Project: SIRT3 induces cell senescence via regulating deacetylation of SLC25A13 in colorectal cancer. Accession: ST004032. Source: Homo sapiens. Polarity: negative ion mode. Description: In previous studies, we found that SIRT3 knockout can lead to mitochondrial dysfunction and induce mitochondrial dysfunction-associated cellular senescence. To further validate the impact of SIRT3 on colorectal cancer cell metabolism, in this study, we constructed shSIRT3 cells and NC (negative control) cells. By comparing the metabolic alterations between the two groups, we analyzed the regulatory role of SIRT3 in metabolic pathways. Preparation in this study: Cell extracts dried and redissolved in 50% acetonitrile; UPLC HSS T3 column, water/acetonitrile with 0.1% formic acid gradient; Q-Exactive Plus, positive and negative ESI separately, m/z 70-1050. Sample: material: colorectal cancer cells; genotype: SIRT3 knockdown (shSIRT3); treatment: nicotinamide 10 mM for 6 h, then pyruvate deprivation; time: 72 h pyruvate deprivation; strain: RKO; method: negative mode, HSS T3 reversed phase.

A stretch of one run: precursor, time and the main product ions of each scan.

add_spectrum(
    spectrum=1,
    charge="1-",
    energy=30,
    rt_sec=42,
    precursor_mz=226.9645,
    mz=[86.9920, 102.9868, 114.9868, 130.9817, 131.9827, 158.9767, 159.9779],
    int=[0.022, 0.050, 0.083, 0.846, 0.077, 1.000, 0.127]
)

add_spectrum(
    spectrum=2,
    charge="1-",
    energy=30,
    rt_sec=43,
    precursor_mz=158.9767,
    mz=[86.9919, 102.9868, 103.9879, 114.9867, 130.9817, 131.9826, 158.9766],
    int=[0.053, 0.272, 0.026, 0.068, 1.000, 0.115, 0.069]
)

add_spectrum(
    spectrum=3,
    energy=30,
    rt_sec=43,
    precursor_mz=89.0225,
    mz=[59.0120, 60.9913, 71.0121, 87.0068, 89.0225],
    int=[0.009, 0.159, 0.034, 0.012, 1.000]
)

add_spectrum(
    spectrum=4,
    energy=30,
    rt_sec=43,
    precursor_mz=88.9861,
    mz=[59.0120, 60.9913, 71.0120, 87.0070, 88.9862],
    int=[0.094, 1.000, 0.211, 0.085, 0.673]
)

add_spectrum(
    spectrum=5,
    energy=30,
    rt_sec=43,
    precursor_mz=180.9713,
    mz=[68.2563, 112.9837, 113.9869],
    int=[0.041, 1.000, 0.023]
)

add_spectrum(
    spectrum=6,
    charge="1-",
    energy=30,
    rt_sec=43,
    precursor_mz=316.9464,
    mz=[112.9837, 180.9714],
    int=[1.000, 0.060]
)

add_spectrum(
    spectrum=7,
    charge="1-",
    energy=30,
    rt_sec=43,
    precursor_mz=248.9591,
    mz=[67.9653, 112.9837],
    int=[0.025, 1.000]
)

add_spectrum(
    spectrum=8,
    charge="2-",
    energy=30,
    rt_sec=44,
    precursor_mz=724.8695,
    mz=[112.9837, 180.9713, 248.9591, 249.9624, 316.9463, 384.9337, 452.9207, 520.9070],
    int=[1.000, 0.269, 0.703, 0.020, 0.517, 0.204, 0.083, 0.034]
)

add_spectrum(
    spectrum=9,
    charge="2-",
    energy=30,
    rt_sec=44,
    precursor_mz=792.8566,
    mz=[112.9837, 180.9713, 248.9591, 249.9623, 316.9464, 384.9337, 452.9209, 520.9075, 588.8950],
    int=[1.000, 0.286, 0.816, 0.022, 0.531, 0.340, 0.181, 0.085, 0.043]
)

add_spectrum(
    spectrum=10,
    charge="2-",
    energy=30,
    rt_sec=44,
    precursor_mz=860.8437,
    mz=[180.9712, 248.9591, 249.9624, 316.9463, 317.9504, 384.9337, 452.9209, 520.9080, 588.8948, 656.8836, 724.8702, 792.8523],
    int=[0.333, 1.000, 0.025, 0.749, 0.023, 0.408, 0.328, 0.178, 0.073, 0.042, 0.031, 0.022]
)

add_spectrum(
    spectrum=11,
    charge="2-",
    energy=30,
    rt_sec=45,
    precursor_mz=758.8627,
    mz=[112.9837, 180.9713, 248.9592, 249.9630, 316.9463, 317.9498, 384.9336, 452.9208, 520.9078, 588.8948, 656.8826, 724.8717],
    int=[1.000, 0.261, 0.646, 0.028, 0.422, 0.022, 0.211, 0.163, 0.116, 0.084, 0.057, 0.023]
)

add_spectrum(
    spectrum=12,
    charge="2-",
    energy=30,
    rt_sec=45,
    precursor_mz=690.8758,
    mz=[112.9837, 180.9713, 248.9592, 249.9626, 316.9464, 384.9337, 452.9211, 520.9079, 588.8951],
    int=[1.000, 0.230, 0.550, 0.027, 0.313, 0.164, 0.106, 0.076, 0.036]
)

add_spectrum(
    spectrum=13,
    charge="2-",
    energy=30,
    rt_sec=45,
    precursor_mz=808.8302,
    mz=[112.9837, 180.9712, 248.9591, 249.9625, 316.9463, 317.9499, 384.9337, 452.9208, 520.9077, 588.8940],
    int=[1.000, 0.290, 0.835, 0.025, 0.570, 0.023, 0.336, 0.178, 0.086, 0.035]
)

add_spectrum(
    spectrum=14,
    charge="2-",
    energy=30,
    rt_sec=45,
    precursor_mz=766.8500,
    mz=[112.9837, 113.9870, 180.9713, 248.9592, 249.9628, 316.9464, 317.9498, 384.9338, 452.9209, 520.9081, 588.8950, 656.8831, 724.8716],
    int=[1.000, 0.024, 0.256, 0.677, 0.026, 0.435, 0.024, 0.228, 0.161, 0.131, 0.095, 0.051, 0.028]
)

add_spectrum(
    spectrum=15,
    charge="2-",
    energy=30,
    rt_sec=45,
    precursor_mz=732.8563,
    mz=[112.9837, 180.9713, 248.9591, 249.9627, 316.9464, 384.9337, 452.9209, 520.9079, 588.8958, 656.8818],
    int=[1.000, 0.232, 0.610, 0.024, 0.372, 0.198, 0.144, 0.101, 0.069, 0.033]
)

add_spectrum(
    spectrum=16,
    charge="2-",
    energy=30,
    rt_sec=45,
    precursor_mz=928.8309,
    mz=[180.9713, 248.9592, 249.9626, 316.9464, 317.9501, 384.9337, 385.9366, 452.9208, 453.9247, 520.9078, 588.8948, 656.8829, 724.8697, 792.8567, 860.8447, 928.8320, 996.8193],
    int=[0.308, 1.000, 0.032, 0.677, 0.026, 0.498, 0.024, 0.385, 0.020, 0.311, 0.158, 0.075, 0.057, 0.056, 0.037, 0.029, 0.020]
)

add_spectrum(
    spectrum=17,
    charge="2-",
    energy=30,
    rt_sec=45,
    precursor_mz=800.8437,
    mz=[112.9837, 180.9712, 248.9591, 249.9623, 316.9464, 317.9493, 384.9335, 452.9209, 520.9077, 588.8947, 656.8817, 724.8678, 792.8554],
    int=[1.000, 0.281, 0.721, 0.028, 0.469, 0.023, 0.261, 0.188, 0.157, 0.117, 0.071, 0.039, 0.025]
)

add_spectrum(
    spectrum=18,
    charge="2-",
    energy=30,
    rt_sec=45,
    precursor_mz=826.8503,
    mz=[113.9870, 180.9712, 248.9591, 249.9625, 316.9463, 317.9506, 384.9336, 385.9345, 452.9209, 520.9080, 588.8949, 589.8993, 656.8819, 724.8708, 792.8555, 860.8425],
    int=[0.025, 0.337, 1.000, 0.043, 0.690, 0.029, 0.372, 0.022, 0.264, 0.222, 0.182, 0.022, 0.123, 0.090, 0.060, 0.026]
)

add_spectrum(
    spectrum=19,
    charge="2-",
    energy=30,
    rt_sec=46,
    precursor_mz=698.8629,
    mz=[96.8356, 112.9837, 180.9713, 248.9591, 249.9627, 316.9463, 384.9339, 452.9208, 520.9080, 588.8968],
    int=[0.022, 1.000, 0.224, 0.564, 0.023, 0.341, 0.179, 0.110, 0.080, 0.048]
)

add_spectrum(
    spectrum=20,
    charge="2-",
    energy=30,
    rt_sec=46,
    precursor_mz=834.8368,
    mz=[180.9713, 248.9591, 249.9624, 316.9463, 317.9507, 384.9336, 452.9207, 453.9249, 520.9077, 588.8949, 656.8821, 724.8698, 792.8544, 860.8475],
    int=[0.338, 1.000, 0.042, 0.661, 0.031, 0.341, 0.259, 0.024, 0.211, 0.184, 0.117, 0.086, 0.058, 0.025]
)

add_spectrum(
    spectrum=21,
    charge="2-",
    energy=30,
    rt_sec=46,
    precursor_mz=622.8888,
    mz=[96.8341, 112.9837, 114.9882, 180.9713, 248.9592, 316.9464, 384.9341, 452.9227, 520.9108],
    int=[0.027, 1.000, 0.022, 0.201, 0.447, 0.224, 0.080, 0.043, 0.022]
)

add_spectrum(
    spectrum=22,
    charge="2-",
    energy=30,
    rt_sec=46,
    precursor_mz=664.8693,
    mz=[112.9837, 113.9870, 180.9713, 248.9591, 249.9625, 316.9463, 384.9336, 452.9211, 520.9077, 588.8964],
    int=[1.000, 0.020, 0.212, 0.481, 0.020, 0.275, 0.130, 0.085, 0.047, 0.024]
)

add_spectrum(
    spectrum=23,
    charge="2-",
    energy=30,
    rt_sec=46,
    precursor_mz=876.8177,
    mz=[180.9713, 248.9591, 249.9624, 316.9463, 317.9499, 384.9337, 452.9208, 468.8947, 520.9080, 588.8947, 656.8826, 724.8714, 792.8501],
    int=[0.347, 1.000, 0.034, 0.702, 0.032, 0.402, 0.286, 0.024, 0.164, 0.074, 0.037, 0.028, 0.020]
)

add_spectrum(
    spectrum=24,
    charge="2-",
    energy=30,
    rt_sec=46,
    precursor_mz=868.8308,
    mz=[180.9712, 248.9591, 249.9623, 316.9464, 317.9498, 384.9334, 385.9373, 452.9208, 520.9078, 588.8948, 656.8828, 724.8698, 792.8568, 860.8409, 928.8292],
    int=[0.325, 1.000, 0.040, 0.642, 0.038, 0.375, 0.024, 0.276, 0.225, 0.191, 0.146, 0.110, 0.076, 0.048, 0.024]
)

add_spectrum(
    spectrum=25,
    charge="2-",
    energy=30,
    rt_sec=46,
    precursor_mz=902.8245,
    mz=[180.9712, 248.9591, 249.9626, 316.9463, 317.9489, 384.9335, 385.9366, 452.9208, 453.9251, 520.9080, 588.8948, 656.8821, 657.8855, 724.8699, 792.8568, 860.8438, 928.8318, 996.8280],
    int=[0.342, 1.000, 0.043, 0.701, 0.031, 0.376, 0.023, 0.313, 0.021, 0.250, 0.211, 0.159, 0.021, 0.137, 0.114, 0.072, 0.039, 0.023]
)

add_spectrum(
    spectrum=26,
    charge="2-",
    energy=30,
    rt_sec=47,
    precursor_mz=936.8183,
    mz=[180.9712, 248.9591, 316.9463, 344.8933, 384.9335, 412.8814, 452.9211, 480.8681, 520.9080, 548.8546, 588.8950, 656.8823, 724.8701, 792.8565, 860.8432, 876.6851, 928.8331, 1080.6511],
    int=[0.349, 1.000, 0.709, 0.092, 0.416, 0.105, 0.334, 0.083, 0.281, 0.064, 0.242, 0.178, 0.157, 0.137, 0.125, 0.056, 0.078, 0.060]
)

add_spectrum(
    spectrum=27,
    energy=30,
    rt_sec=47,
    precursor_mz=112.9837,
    mz=[63.1060, 65.1179, 72.0964, 84.9891, 88.0220, 90.4695, 96.8327, 96.8394],
    int=[0.195, 0.219, 0.278, 0.222, 0.220, 0.238, 1.000, 0.855]
)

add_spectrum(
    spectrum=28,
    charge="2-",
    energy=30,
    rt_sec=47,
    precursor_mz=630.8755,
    mz=[96.8348, 96.9676, 102.9547, 112.9837, 248.9594, 259.0203, 344.8277, 384.8214, 390.9777, 452.8076, 470.8104, 502.7436, 520.7499, 538.7715, 690.6710, 730.6683, 950.6367, 956.5386],
    int=[0.157, 0.191, 0.058, 1.000, 0.053, 0.055, 0.061, 0.201, 0.051, 0.084, 0.264, 0.382, 0.245, 0.060, 0.051, 0.131, 0.058, 0.058]
)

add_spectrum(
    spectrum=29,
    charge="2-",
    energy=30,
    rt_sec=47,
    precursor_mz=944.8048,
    mz=[248.9593, 622.7601, 640.7745, 690.7581, 724.7059, 740.7269, 758.7378, 792.6985, 808.7135, 826.7249, 872.6144, 876.7103, 894.5881, 962.5833, 1080.6713, 1108.6245, 1176.5828, 1546.3511],
    int=[0.214, 0.481, 0.447, 0.965, 0.193, 0.196, 0.803, 0.203, 1.000, 0.270, 0.625, 0.497, 0.479, 0.222, 0.216, 0.209, 0.193, 0.247]
)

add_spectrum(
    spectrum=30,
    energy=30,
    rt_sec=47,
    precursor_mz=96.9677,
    mz=[78.9571, 96.9677],
    int=[1.000, 0.188]
)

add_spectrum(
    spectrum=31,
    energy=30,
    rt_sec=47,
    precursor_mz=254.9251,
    mz=[78.9572, 112.9837, 186.9373, 254.9252],
    int=[0.313, 0.060, 1.000, 0.045]
)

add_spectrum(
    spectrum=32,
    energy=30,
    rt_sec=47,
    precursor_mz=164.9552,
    mz=[78.9572, 96.9677],
    int=[0.190, 1.000]
)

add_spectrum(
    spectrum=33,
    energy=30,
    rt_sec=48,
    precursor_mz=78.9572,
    mz=[78.9572],
    int=[1.000]
)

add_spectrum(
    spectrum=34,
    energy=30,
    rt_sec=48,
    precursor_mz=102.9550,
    mz=[53.9599, 68.9937, 72.0071, 74.0227, 74.9600, 102.9546],
    int=[0.072, 0.307, 0.104, 0.316, 1.000, 0.436]
)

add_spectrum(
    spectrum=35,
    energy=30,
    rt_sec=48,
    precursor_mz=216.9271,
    mz=[78.9572, 96.9203, 96.9677, 198.9162],
    int=[0.310, 0.085, 1.000, 0.144]
)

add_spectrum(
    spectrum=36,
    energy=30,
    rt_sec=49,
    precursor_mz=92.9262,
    mz=[92.9261],
    int=[1.000]
)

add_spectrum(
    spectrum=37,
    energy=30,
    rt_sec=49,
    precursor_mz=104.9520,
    mz=[59.7983, 68.6944, 68.6972, 76.9572, 87.3931, 96.8379, 101.5993, 104.9520],
    int=[0.103, 0.792, 0.161, 1.000, 0.099, 0.219, 0.125, 0.541]
)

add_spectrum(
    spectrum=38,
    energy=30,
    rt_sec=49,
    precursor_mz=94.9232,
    mz=[68.4783, 94.9232],
    int=[0.026, 1.000]
)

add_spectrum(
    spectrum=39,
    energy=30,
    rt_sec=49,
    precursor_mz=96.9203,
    mz=[78.9572, 96.9203],
    int=[1.000, 0.131]
)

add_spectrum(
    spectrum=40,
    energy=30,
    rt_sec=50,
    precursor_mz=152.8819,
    mz=[67.0283, 72.0073, 80.0361, 81.0439, 92.9261, 93.0439, 94.9232, 108.0548, 109.0389, 110.0704, 136.0497, 137.0338],
    int=[0.031, 0.073, 0.035, 0.051, 0.500, 0.343, 1.000, 0.068, 0.043, 0.153, 0.100, 0.439]
)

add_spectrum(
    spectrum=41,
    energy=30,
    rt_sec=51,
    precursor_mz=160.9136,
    mz=[72.0071, 73.0274, 74.0230, 85.0275, 87.0545, 92.9261, 102.9548, 104.0334, 131.0443],
    int=[0.044, 0.037, 0.130, 0.020, 0.043, 0.906, 0.036, 1.000, 0.268]
)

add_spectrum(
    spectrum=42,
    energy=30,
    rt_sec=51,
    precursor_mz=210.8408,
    mz=[78.9572, 92.9261, 94.9232, 152.8818, 154.0103, 154.0603],
    int=[0.021, 1.000, 0.988, 0.025, 0.177, 0.119]
)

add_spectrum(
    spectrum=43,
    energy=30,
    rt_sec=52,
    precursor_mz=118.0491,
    mz=[72.0073, 74.0229, 118.0491],
    int=[0.562, 1.000, 0.271]
)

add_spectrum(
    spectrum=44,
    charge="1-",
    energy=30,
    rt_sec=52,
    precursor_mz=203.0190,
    mz=[102.0542, 127.0494, 128.0334, 145.0600, 146.0440, 168.0260, 203.0189],
    int=[0.109, 0.065, 0.188, 0.549, 1.000, 0.191, 0.043]
)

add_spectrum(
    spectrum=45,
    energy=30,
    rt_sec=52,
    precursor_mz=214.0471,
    mz=[59.0121, 71.0120, 78.9572, 89.0223, 94.9232, 96.9203, 96.9674, 101.0225, 119.0331, 140.0100, 146.0442, 152.9940, 154.0105, 154.0609, 154.9263, 156.9237, 168.0256, 214.0470],
    int=[0.132, 0.075, 0.277, 0.102, 1.000, 0.036, 0.074, 0.033, 0.069, 0.523, 0.089, 0.155, 0.093, 0.033, 0.026, 0.070, 0.032, 0.700]
)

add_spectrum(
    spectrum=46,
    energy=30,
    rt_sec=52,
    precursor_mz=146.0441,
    mz=[102.0542, 103.0574, 128.0334, 129.0370, 146.0440],
    int=[1.000, 0.051, 0.482, 0.037, 0.327]
)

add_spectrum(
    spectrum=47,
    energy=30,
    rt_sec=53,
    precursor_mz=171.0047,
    mz=[78.9572, 96.9677, 171.0047],
    int=[1.000, 0.129, 0.250]
)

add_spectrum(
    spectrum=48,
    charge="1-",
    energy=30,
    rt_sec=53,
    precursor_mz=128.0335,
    mz=[82.0281, 84.0436, 85.0275, 128.0334],
    int=[0.025, 0.013, 0.017, 1.000]
)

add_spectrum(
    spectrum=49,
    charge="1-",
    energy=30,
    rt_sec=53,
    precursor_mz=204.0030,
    mz=[102.0542, 128.0334, 146.0440, 147.0476, 168.0260, 204.0030],
    int=[0.130, 0.199, 1.000, 0.046, 0.203, 0.029]
)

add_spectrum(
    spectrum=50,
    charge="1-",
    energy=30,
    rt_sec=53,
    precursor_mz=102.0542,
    mz=[68.8973, 68.9011, 78.8771, 84.0435, 85.9975, 102.0542],
    int=[0.036, 0.018, 0.007, 0.009, 0.007, 1.000]
)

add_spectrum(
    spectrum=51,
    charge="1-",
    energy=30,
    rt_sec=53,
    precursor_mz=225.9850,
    mz=[168.0260, 169.0296, 225.9850],
    int=[1.000, 0.045, 0.211]
)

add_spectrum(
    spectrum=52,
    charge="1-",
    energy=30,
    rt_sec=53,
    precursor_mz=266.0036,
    mz=[92.9261, 96.9678, 102.0542, 128.0334, 146.0440, 147.0477, 266.0038],
    int=[0.052, 0.030, 0.141, 0.199, 1.000, 0.047, 0.028]
)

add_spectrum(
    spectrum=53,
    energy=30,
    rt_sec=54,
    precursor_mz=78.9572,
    mz=[78.9171, 78.9572],
    int=[0.014, 1.000]
)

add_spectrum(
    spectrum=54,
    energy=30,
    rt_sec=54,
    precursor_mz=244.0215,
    mz=[59.0121, 71.0118, 78.9572, 89.0225, 96.9677, 101.0225, 102.0542, 119.0330, 124.0055, 128.0333, 146.0440, 147.0471, 152.9940, 168.0261, 171.0046, 209.0653],
    int=[0.105, 0.033, 0.288, 0.064, 0.132, 0.140, 0.055, 0.196, 0.332, 0.063, 0.464, 0.023, 1.000, 0.245, 0.425, 0.055]
)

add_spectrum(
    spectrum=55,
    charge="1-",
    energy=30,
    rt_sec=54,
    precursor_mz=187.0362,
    mz=[63.0658, 70.8897, 78.9572, 80.9614, 96.9676, 98.9720, 125.0955, 128.0335, 129.0371, 130.0489, 131.0806],
    int=[0.126, 0.099, 0.783, 0.147, 0.462, 0.474, 1.000, 0.504, 0.178, 0.101, 0.180]
)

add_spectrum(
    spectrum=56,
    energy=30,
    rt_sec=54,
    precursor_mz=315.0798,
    mz=[78.9571, 96.9677, 102.0541, 124.0056, 128.0334, 146.0440, 147.0476, 168.0260, 195.0494, 198.9162, 216.9270, 315.0798],
    int=[0.045, 0.166, 0.114, 0.055, 0.146, 1.000, 0.045, 0.310, 0.031, 0.119, 0.123, 0.075]
)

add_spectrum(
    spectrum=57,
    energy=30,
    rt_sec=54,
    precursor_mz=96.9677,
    mz=[78.9572, 96.9677],
    int=[1.000, 0.192]
)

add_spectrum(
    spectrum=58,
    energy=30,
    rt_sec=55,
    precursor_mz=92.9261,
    mz=[70.1829, 92.9262],
    int=[0.015, 1.000]
)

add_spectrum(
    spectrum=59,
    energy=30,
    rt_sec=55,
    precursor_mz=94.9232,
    mz=[69.2496, 94.9232],
    int=[0.024, 1.000]
)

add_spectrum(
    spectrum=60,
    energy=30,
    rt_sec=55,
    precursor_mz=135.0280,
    mz=[59.0121, 68.9904, 71.0121, 72.9912, 75.0069, 76.0103, 89.0225, 96.9675, 117.0174, 135.0280],
    int=[0.074, 0.025, 0.023, 0.110, 1.000, 0.023, 0.022, 0.064, 0.083, 0.503]
)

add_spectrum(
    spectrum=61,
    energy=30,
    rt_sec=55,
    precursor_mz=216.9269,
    mz=[78.9572, 96.9204, 96.9677, 198.9163],
    int=[0.337, 0.040, 1.000, 0.138]
)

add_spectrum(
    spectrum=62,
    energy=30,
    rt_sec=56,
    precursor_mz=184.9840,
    mz=[78.9572, 96.9677, 142.0491, 166.9732, 184.9840],
    int=[0.694, 1.000, 0.025, 0.027, 0.187]
)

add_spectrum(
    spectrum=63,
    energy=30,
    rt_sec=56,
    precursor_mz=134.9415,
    mz=[59.0121, 71.0118, 72.9913, 75.0069, 76.0102, 96.9677, 117.0175],
    int=[0.075, 0.026, 0.085, 1.000, 0.030, 0.074, 0.077]
)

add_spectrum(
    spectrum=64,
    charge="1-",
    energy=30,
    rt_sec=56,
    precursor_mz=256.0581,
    mz=[59.0121, 71.0118, 78.9572, 89.0225, 96.9681, 97.0295, 100.0384, 101.0225, 119.0332, 124.0054, 136.9158, 138.9200, 145.8890, 146.8511, 166.0165, 198.9176, 220.0814, 256.0583],
    int=[0.262, 0.041, 0.249, 0.166, 0.025, 0.026, 0.151, 0.250, 0.466, 0.158, 0.219, 0.030, 0.030, 0.027, 0.109, 0.037, 0.055, 1.000]
)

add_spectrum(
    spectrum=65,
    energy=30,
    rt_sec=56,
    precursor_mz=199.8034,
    mz=[78.9572, 140.0100, 162.8373, 164.8344, 165.8352, 199.8034],
    int=[0.025, 0.027, 0.658, 0.580, 0.014, 1.000]
)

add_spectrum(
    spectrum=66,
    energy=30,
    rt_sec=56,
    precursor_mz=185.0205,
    mz=[78.9572, 96.9677, 142.0492, 166.9732],
    int=[0.712, 1.000, 0.021, 0.029]
)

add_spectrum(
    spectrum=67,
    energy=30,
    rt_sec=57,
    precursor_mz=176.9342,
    mz=[78.9572, 158.9235, 159.0474, 176.9342],
    int=[1.000, 0.321, 0.037, 0.375]
)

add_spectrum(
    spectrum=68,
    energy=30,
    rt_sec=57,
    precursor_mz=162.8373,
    mz=[94.9229, 162.8374],
    int=[0.007, 1.000]
)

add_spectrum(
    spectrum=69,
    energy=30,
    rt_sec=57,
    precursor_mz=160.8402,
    mz=[92.9260, 160.8403],
    int=[0.007, 1.000]
)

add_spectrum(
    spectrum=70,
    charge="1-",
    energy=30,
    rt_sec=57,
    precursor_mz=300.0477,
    mz=[78.9170, 78.9572, 92.9261, 96.9677, 132.0285, 138.9782, 168.0263, 180.9056, 198.9997, 225.9852, 282.0380, 300.0474],
    int=[0.145, 0.724, 0.041, 1.000, 0.020, 0.060, 0.027, 0.035, 0.147, 0.020, 0.027, 0.217]
)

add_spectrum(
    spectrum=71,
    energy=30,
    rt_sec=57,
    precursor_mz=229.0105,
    mz=[78.9572, 92.9261, 96.9677, 113.0337, 138.9783, 171.0047, 210.9998, 229.0104],
    int=[0.669, 0.051, 1.000, 0.038, 0.163, 0.502, 0.059, 0.064]
)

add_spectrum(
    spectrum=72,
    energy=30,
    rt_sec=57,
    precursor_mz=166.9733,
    mz=[78.9572, 100.0386],
    int=[1.000, 0.023]
)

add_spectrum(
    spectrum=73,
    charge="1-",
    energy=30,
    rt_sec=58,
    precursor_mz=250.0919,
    mz=[72.0073, 74.0229, 78.9572, 84.0436, 88.0386, 96.9677, 101.0225, 116.0336, 118.0491, 119.0527, 130.0602, 160.0597, 190.0705, 250.0922],
    int=[0.086, 0.055, 0.030, 0.027, 0.086, 0.096, 0.081, 0.028, 1.000, 0.030, 0.042, 0.128, 0.067, 0.049]
)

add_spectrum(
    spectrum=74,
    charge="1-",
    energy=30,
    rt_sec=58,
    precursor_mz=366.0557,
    mz=[74.9601, 78.9570, 87.0069, 88.0100, 92.9260, 96.9678, 98.0593, 101.0225, 119.0329, 144.9655, 146.0442, 168.0259, 170.0441, 228.0033, 290.0868, 308.0975, 348.0457, 366.0544],
    int=[0.042, 0.025, 1.000, 0.023, 0.045, 0.024, 0.049, 0.028, 0.053, 0.550, 0.057, 0.031, 0.227, 0.040, 0.036, 0.156, 0.023, 0.037]
)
